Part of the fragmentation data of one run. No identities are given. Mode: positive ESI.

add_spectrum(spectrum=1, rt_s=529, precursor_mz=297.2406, MZ=[275.1272, 266.3120, 257.1936, 256.0374, 233.8971, 227.0255, 222.1178, 219.2088, 209.0875, 191.9827, 186.2204, 165.0901, 137.1427, 122.0558], relInt=[0.68, 0.49, 0.65, 0.84, 0.53, 0.72, 0.58, 0.66, 0.66, 0.55, 0.86, 0.91, 1.00, 0.67])

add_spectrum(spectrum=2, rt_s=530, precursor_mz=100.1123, MZ=[100.1099, 100.0747, 100.0470, 99.1096], relInt=[1.00, 0.38, 0.04, 0.04])

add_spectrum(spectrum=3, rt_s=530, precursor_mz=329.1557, MZ=[329.1538, 327.2516, 327.1779, 299.9589, 295.1517, 293.2172, 283.2682, 283.1540, 255.0702, 249.1834, 240.2680, 229.8515, 224.9718, 137.1335], relInt=[1.00, 0.87, 0.35, 0.25, 0.26, 0.35, 0.21, 0.27, 0.31, 0.29, 0.21, 0.21, 0.26, 0.30])

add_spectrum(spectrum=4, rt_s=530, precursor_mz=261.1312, MZ=[261.1302, 259.2738, 259.1638, 219.1727, 217.0999, 208.1440, 169.0854, 145.0876, 143.0458, 127.0376, 119.0802, 114.0630], relInt=[1.00, 0.09, 0.20, 0.21, 0.14, 0.13, 0.11, 0.04, 0.07, 0.11, 0.17, 0.12])

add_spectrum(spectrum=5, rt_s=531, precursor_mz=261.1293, MZ=[261.1295, 259.1320, 243.1198, 236.2380, 225.1461, 222.0585, 130.0490, 105.0716, 85.1039], relInt=[1.00, 0.11, 0.06, 0.09, 0.06, 0.09, 0.11, 0.07, 0.06])

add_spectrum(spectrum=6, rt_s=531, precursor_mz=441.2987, MZ=[441.3016, 439.3210, 431.3135, 384.1215, 359.2393, 346.0077, 341.1526, 331.2204, 267.1901, 266.1628, 254.1470, 227.0727, 133.1030, 113.0558], relInt=[1.00, 0.24, 0.23, 0.19, 0.19, 0.24, 0.22, 0.18, 0.21, 0.18, 0.19, 0.25, 0.23, 0.20])

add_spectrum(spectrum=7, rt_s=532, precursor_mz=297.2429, MZ=[275.0579, 259.1266, 254.0257, 249.0987, 237.1183, 208.9175, 206.1171, 204.9755, 191.0187, 189.0185, 168.0582, 165.0800, 95.0845, 93.0681], relInt=[0.62, 0.48, 0.66, 0.70, 0.50, 0.34, 0.56, 0.71, 0.57, 0.72, 0.29, 0.52, 0.96, 1.00])

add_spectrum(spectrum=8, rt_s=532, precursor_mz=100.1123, MZ=[100.1139, 97.0118], relInt=[1.00, 0.07])

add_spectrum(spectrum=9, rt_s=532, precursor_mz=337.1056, MZ=[337.1016, 335.2212, 335.1881, 297.1743, 254.0482, 248.1806, 223.0860, 213.1277, 197.0460, 193.0405, 121.0294, 113.0586, 107.9675, 99.9912], relInt=[1.00, 0.14, 0.13, 0.08, 0.08, 0.08, 0.11, 0.07, 0.07, 0.08, 0.09, 0.09, 0.10, 0.08])

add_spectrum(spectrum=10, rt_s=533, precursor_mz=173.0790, MZ=[173.0777, 161.9867, 150.8960, 150.0108, 114.9682, 90.8987], relInt=[1.00, 0.24, 0.13, 0.22, 0.05, 0.17])

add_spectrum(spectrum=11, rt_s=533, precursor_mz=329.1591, MZ=[329.1573, 327.2587, 327.2128, 327.1666, 313.2356, 311.0942, 305.2201, 295.1871, 289.1454, 261.0765, 245.0906, 237.0329, 167.0428, 102.0525], relInt=[1.00, 0.51, 0.15, 0.24, 0.25, 0.16, 0.12, 0.12, 0.14, 0.13, 0.10, 0.15, 0.11, 0.13])

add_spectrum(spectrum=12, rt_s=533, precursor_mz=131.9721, MZ=[121.9649, 116.0022, 108.9171, 97.9909, 86.0952], relInt=[1.00, 0.11, 0.08, 0.07, 0.03])

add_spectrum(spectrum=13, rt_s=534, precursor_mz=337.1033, MZ=[337.1051, 335.2899, 335.2545, 335.2075, 335.1839, 319.2904, 309.1719, 304.3075, 302.0577, 301.1920, 294.8835, 281.1896, 237.1087, 180.0186], relInt=[1.00, 0.10, 0.09, 0.23, 0.18, 0.07, 0.06, 0.06, 0.06, 0.07, 0.06, 0.08, 0.06, 0.06])

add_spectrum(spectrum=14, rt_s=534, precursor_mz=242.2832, MZ=[242.2800, 226.1808, 223.0859, 221.0348, 220.9925, 219.9977, 196.1290, 184.1403, 183.0899, 178.9998, 176.9559, 111.0451, 97.9912], relInt=[1.00, 0.33, 0.07, 0.10, 0.06, 0.04, 0.09, 0.08, 0.07, 0.06, 0.05, 0.13, 0.09])

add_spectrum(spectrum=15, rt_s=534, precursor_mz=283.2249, MZ=[283.2217, 281.2003, 274.1358, 267.1801, 265.9280, 249.9113, 225.0170, 220.9043, 181.0462, 163.1516, 105.0337, 100.1124, 99.0787, 91.0531], relInt=[1.00, 0.16, 0.14, 0.13, 0.13, 0.12, 0.11, 0.15, 0.13, 0.11, 0.18, 0.22, 0.19, 0.17])

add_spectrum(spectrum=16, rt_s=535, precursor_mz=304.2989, MZ=[302.1735, 285.1657, 283.9408, 282.7992, 282.0844, 278.0616, 259.1060, 259.0584, 252.9410, 233.1919, 227.0967, 169.0833, 167.0320, 111.0805], relInt=[1.00, 0.70, 0.75, 0.59, 0.82, 0.58, 0.55, 0.71, 0.78, 0.67, 0.65, 0.68, 0.80, 0.72])

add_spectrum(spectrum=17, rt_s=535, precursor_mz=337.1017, MZ=[337.1025, 335.2929, 335.2400, 335.1937, 333.8566, 321.3189, 312.9458, 294.9629, 291.2465, 261.1159, 211.0777, 209.0805, 157.1169, 157.0829], relInt=[1.00, 0.09, 0.08, 0.10, 0.09, 0.10, 0.09, 0.10, 0.09, 0.13, 0.10, 0.14, 0.10, 0.12])

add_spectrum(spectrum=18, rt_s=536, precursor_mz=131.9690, MZ=[121.9660, 114.0667, 86.0995], relInt=[1.00, 0.12, 0.12])

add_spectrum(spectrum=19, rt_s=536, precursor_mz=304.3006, MZ=[304.2975, 287.1460, 283.1595, 283.0041, 271.9380, 252.0384, 245.0746, 233.0634, 203.0591, 189.1277, 186.0042, 170.0882, 169.0834, 162.9454], relInt=[1.00, 0.13, 0.15, 0.12, 0.10, 0.13, 0.11, 0.11, 0.09, 0.11, 0.11, 0.12, 0.09, 0.10])

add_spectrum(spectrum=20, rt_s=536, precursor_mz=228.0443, MZ=[228.0440, 211.9818, 211.1311, 204.0220, 200.9704, 199.0661, 193.1507, 109.0293, 86.1062], relInt=[1.00, 0.04, 0.04, 0.06, 0.04, 0.05, 0.04, 0.06, 0.05])

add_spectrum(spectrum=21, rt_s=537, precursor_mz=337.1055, MZ=[335.1872, 331.2297, 321.2632, 320.0786, 319.2997, 302.9630, 293.1998, 289.9200, 280.1375, 275.0376, 259.9894, 258.2447, 237.1137, 123.0836], relInt=[0.67, 0.51, 0.60, 0.53, 1.00, 0.61, 0.68, 0.52, 0.43, 0.53, 0.90, 0.43, 0.48, 0.43])

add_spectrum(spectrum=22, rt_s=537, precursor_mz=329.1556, MZ=[327.3803, 327.2519, 327.2124, 310.2260, 307.2115, 306.8797, 283.1577, 266.1101, 261.0393, 207.1335, 183.1053, 174.1557, 168.0001, 133.9904], relInt=[0.71, 1.00, 0.60, 0.48, 0.45, 0.51, 0.46, 0.41, 0.41, 0.55, 0.50, 0.39, 0.79, 0.41])

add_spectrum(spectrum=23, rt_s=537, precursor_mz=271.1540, MZ=[254.2863, 254.2192, 253.1860, 237.2145, 237.0753, 221.0287, 189.0804, 188.1620, 183.1700, 131.0067], relInt=[0.41, 1.00, 0.39, 0.38, 0.39, 0.39, 0.26, 0.67, 0.52, 0.63])

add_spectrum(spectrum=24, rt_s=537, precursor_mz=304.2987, MZ=[304.3009, 302.2951, 294.9385, 294.0240, 289.2382, 269.1797, 268.2314, 267.1840, 253.0546, 241.1405, 236.9232, 223.1667, 189.0573, 107.0712], relInt=[1.00, 0.09, 0.12, 0.12, 0.13, 0.12, 0.11, 0.10, 0.09, 0.08, 0.11, 0.12, 0.11, 0.12])

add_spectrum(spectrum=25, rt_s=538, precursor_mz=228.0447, MZ=[228.0434, 226.2160, 210.1402, 209.1637, 193.1547, 193.0881, 187.1970, 164.9734, 133.0202], relInt=[1.00, 0.02, 0.04, 0.07, 0.06, 0.06, 0.03, 0.06, 0.04])

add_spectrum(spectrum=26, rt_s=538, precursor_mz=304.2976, MZ=[304.2993, 302.1654, 294.8696, 289.2748, 288.1613, 231.1329, 227.1523, 203.0247, 172.9027, 164.1394, 133.0898, 113.0633, 101.0696, 91.0564], relInt=[1.00, 0.20, 0.21, 0.16, 0.20, 0.20, 0.15, 0.18, 0.15, 0.17, 0.22, 0.22, 0.17, 0.25])

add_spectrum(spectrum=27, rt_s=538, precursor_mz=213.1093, MZ=[213.1104, 161.1314, 126.0469], relInt=[1.00, 0.15, 0.03])

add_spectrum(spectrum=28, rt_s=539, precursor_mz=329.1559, MZ=[327.3754, 327.2501, 327.2035, 327.0797, 293.2137, 284.9872, 283.1571, 253.0875, 251.0062, 230.1386, 217.8869, 187.2224, 111.0442, 91.0523], relInt=[0.83, 1.00, 0.72, 0.69, 0.49, 0.46, 0.49, 0.53, 0.55, 0.63, 0.45, 0.54, 0.55, 0.46])

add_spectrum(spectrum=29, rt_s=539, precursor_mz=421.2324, MZ=[421.2271, 419.2963, 416.9725, 405.3240, 373.2522, 356.0803, 353.1764, 321.1490, 289.1149, 279.1244, 240.9532, 237.1116, 171.1430, 113.1289], relInt=[1.00, 0.23, 0.20, 0.19, 0.32, 0.18, 0.23, 0.39, 0.23, 0.26, 0.23, 0.20, 0.25, 0.19])

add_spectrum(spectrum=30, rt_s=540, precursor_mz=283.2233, MZ=[283.2229, 259.8941, 247.2429, 242.1329, 239.1497, 215.0247, 213.8947, 168.0707, 167.0492, 166.0253, 133.0861, 114.0891, 112.1105, 95.0847], relInt=[1.00, 0.14, 0.16, 0.13, 0.28, 0.09, 0.17, 0.17, 0.11, 0.21, 0.16, 0.20, 0.25, 0.27])

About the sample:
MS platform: maXis
This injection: run type: blank
Title: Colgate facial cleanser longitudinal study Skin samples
